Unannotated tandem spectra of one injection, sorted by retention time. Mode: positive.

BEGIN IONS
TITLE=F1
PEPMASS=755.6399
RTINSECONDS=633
59.0631 22
369.3513 12
482.4332 2
538.5333 2
696.5681 1
755.6408 100
END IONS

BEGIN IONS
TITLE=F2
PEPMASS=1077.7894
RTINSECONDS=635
116.9687 4
195.0357 88
882.7534 4
883.7341 4
883.7640 8
1077.7954 100
END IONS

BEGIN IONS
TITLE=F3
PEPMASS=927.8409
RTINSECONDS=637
203.1788 7
269.2259 7
287.2359 11
288.2395 6
339.2888 7
341.3039 6
577.5177 5
578.5185 8
603.5307 8
604.5345 16
605.5480 56
606.5511 100
625.5150 17
626.5197 35
627.5314 22
628.5352 46
630.5510 5
654.5497 8
910.7877 41
END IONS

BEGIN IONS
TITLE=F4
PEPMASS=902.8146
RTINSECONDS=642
575.4985 5
577.5150 7
601.5139 58
603.5281 100
605.5441 52
629.5457 12
885.7836 16
902.8064 88
END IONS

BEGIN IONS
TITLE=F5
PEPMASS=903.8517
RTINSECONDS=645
601.5153 17
602.5193 34
603.5313 53
604.5346 100
605.5464 14
606.5499 30
630.5484 6
886.7859 10
END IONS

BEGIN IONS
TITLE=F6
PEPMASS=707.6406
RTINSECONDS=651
59.0633 33
203.1730 1
215.1759 2
259.2504 1
369.3496 16
707.6406 100
END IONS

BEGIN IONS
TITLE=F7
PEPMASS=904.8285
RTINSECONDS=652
577.5163 21
603.5300 80
605.5447 100
607.5603 12
631.5632 23
887.8011 8
904.8248 76
END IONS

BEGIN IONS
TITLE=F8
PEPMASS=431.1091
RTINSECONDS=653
116.9676 13
195.0358 58
237.0834 100
431.1148 9
END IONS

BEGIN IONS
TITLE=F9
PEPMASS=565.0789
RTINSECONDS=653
195.0352 26
310.9958 6
329.0080 15
371.0542 100
565.0836 11
END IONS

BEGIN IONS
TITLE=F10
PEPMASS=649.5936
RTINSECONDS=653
195.0327 10
263.2356 5
361.3037 16
369.3332 8
369.3545 29
373.3043 18
649.5959 100
END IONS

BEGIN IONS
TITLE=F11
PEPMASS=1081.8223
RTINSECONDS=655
116.9674 4
195.0358 73
1081.8315 100
END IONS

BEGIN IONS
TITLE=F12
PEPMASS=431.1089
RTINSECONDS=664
116.9672 16
195.0352 66
237.0827 100
431.1125 10
END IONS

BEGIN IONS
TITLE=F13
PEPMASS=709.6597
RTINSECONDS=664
59.0626 67
692.6515 27
709.6506 100
709.6684 27
END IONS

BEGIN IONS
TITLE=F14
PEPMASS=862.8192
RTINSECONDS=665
561.5199 6
563.5378 100
565.5211 5
565.5541 27
575.5045 13
577.5146 14
589.5515 78
591.5701 22
603.5266 9
605.5391 9
617.5826 6
845.7720 10
845.8027 4
862.8071 49
END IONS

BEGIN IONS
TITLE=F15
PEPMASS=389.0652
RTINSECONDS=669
116.9682 22
195.0362 100
371.0541 20
389.0645 7
END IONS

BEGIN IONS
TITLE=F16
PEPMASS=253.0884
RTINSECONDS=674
59.0631 42
116.9685 65
134.9789 4
195.0359 100
253.0897 13
END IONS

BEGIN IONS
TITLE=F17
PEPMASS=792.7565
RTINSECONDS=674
97.1042 3
125.1345 3
153.1649 3
184.0731 4
327.2289 2
346.2691 5
447.4929 33
493.3800 3
521.4643 9
549.4868 3
705.6567 5
775.7296 55
792.7531 100
END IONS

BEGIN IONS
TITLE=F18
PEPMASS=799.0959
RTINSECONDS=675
217.0174 55
411.0459 100
587.0618 5
605.0763 34
799.0986 22
END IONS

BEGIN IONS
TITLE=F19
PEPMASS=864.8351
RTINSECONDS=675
563.5355 47
565.5521 95
577.5186 19
591.5668 99
593.5780 7
605.5449 5
806.5655 12
847.8091 22
864.8304 100
END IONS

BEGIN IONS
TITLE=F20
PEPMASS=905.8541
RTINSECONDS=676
59.0628 3
184.0709 3
266.2485 1
369.3495 1
370.3566 2
576.4902 1
577.5021 1
577.5289 2
603.5238 3
603.5531 4
604.5144 3
604.5378 7
604.6462 2
605.5472 8
606.5515 14
608.5527 3
631.5498 1
632.5698 2
870.9133 1
888.9148 1
905.8429 100
END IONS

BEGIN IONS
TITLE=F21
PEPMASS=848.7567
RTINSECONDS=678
184.0724 3
195.0354 12
369.3413 2
547.4700 2
549.4849 24
549.5096 2
551.4724 2
551.4999 9
551.5136 5
575.5028 37
577.5170 18
603.5360 5
723.3413 3
848.7636 100
END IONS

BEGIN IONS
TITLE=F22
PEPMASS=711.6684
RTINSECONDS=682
59.0637 23
195.0350 10
217.0171 11
370.3568 7
411.0440 10
517.4108 7
676.4186 7
676.4490 14
676.6313 2
694.4523 21
711.6696 100
END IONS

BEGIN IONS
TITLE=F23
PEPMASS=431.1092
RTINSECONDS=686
116.9675 13
195.0350 64
237.0820 100
431.1097 10
END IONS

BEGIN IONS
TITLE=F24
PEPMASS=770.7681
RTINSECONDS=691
184.0739 6
447.4931 8
471.4911 4
473.5052 10
475.5178 6
490.5322 3
641.6149 4
753.7429 75
770.7689 100
END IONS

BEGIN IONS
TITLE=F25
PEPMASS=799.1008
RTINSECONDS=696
217.0173 52
411.0459 100
587.0626 5
605.0724 32
799.1000 19
END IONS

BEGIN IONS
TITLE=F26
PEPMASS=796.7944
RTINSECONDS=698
184.0730 15
303.2314 6
447.4831 6
447.5076 4
475.5215 24
497.5044 5
523.4713 37
537.4900 11
551.4962 9
551.5143 5
745.5073 6
779.7583 100
END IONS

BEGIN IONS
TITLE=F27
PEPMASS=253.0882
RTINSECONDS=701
59.0633 42
116.9682 62
134.9786 5
195.0359 100
253.0887 12
END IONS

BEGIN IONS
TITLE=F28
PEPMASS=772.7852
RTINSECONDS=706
184.0724 7
298.2717 4
475.5211 44
492.5500 6
571.6098 4
643.6312 5
755.7596 87
772.7862 100
END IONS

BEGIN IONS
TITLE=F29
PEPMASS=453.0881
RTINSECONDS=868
217.0172 32
259.0644 100
453.0927 31
END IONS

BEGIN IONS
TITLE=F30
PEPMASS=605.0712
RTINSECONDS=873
217.0168 100
411.0444 97
605.0684 13
END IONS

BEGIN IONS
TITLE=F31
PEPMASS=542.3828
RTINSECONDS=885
101.0618 8
225.0065 8
243.0188 2
253.0380 4
495.2916 9
507.3304 31
525.3427 2
525.3657 15
542.3803 100
END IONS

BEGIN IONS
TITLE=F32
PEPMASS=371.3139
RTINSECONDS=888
59.0627 22
116.9678 47
129.0557 5
134.9790 5
184.8549 4
195.0354 100
268.2615 6
268.9496 9
310.9958 20
329.0041 25
353.0432 10
354.3692 4
371.3174 10
END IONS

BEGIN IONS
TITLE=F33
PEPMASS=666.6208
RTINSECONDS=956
369.3510 100
666.6172 32
END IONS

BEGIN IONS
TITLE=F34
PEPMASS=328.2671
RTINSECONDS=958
59.0615 8
75.0281 23
98.9816 5
116.9659 7
117.0724 9
152.0625 5
153.0644 8
154.0718 3
184.9843 13
195.0348 30
223.9437 8
252.0499 13
286.2172 29
293.2122 16
293.2483 7
310.9745 23
311.2289 38
311.2933 2
328.2661 100
END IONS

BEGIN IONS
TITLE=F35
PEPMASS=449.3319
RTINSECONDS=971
59.0624 45
195.0357 18
197.0430 3
238.9982 8
253.0905 2
254.9765 3
255.0904 4
272.9776 2
368.3408 3
449.3379 100
END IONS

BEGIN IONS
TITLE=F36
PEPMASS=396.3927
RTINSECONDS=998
59.0630 100
71.0876 5
101.0609 27
113.1313 10
149.0240 81
232.9823 5
249.0743 13
261.1495 12
311.1200 8
325.2222 7
335.9708 5
361.2436 7
378.1826 14
379.2120 51
379.2461 27
396.3938 52
END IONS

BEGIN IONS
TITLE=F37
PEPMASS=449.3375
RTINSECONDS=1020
59.0631 58
116.9705 5
195.0365 30
217.0141 4
254.9730 13
255.1606 7
449.3380 100
END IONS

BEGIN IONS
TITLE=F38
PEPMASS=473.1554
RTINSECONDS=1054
116.9689 14
195.0362 82
237.0840 100
279.0945 18
473.1528 20
END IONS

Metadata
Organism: Homo sapiens
Treatment: before aromatase inhibitor therapy
Material: serum
Time: baseline
Method: positive mode
Clinical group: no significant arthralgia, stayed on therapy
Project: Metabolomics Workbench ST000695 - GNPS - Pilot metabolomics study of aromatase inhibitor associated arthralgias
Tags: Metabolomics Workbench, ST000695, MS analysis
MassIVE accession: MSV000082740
